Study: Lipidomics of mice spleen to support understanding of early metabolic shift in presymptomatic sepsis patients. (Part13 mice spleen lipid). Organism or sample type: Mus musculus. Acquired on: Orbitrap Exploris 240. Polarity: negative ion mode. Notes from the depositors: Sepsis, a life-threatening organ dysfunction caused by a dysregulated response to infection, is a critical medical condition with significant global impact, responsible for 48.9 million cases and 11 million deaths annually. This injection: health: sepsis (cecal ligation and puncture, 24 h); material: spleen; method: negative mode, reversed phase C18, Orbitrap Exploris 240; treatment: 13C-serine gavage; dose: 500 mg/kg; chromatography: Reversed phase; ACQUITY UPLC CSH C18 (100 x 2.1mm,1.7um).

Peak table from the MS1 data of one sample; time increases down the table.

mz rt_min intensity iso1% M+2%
597.988 1.34 2.1e5 47 56
207.976 1.34 2.0e5 - -
592.023 1.34 1.7e5 48 40
438.057 1.34 1.6e5 - -
591.954 1.34 1.5e5 76 -
555.978 1.34 1.4e5 - -
904.110 1.34 1.2e5 - -
534.968 1.34 1.2e5 36 -
551.070 1.34 1.2e5 35 -
828.113 1.34 1.1e5 44 -
526.091 1.34 1.1e5 - -
800.245 1.34 1.0e5 - -
417.135 1.35 6.6e5 23 -
563.069 1.35 6.4e5 44 26
581.996 1.35 3.7e5 32 -
499.072 1.35 3.4e5 34 59
341.049 1.35 3.2e5 17 -
670.288 1.35 3.1e5 39 -
525.985 1.35 2.6e5 24 -
298.047 1.35 2.6e5 - -
571.971 1.35 2.3e5 46 90
480.309 1.35 2.2e5 25 -
204.974 1.35 1.8e5 - -
544.997 1.35 1.6e5 43 30
738.275 1.35 1.6e5 - -
530.023 1.35 1.2e5 - -
446.088 1.35 1.1e5 - -
547.073 1.35 1.0e5 41 -
676.306 1.35 1.0e5 - -
423.074 1.35 9.8e4 - -
299.002 1.36 3.2e5 - -
299.043 1.36 1.6e5 - -
229.874 1.36 1.4e5 - -
254.957 1.36 1.1e5 - -
528.309 1.37 8.6e5 31 14
549.016 1.37 1.9e5 47 -
228.960 1.37 1.2e5 - -
502.137 1.37 1.2e5 - -
567.942 1.37 1.1e5 - -
475.071 1.37 1.0e5 45 54
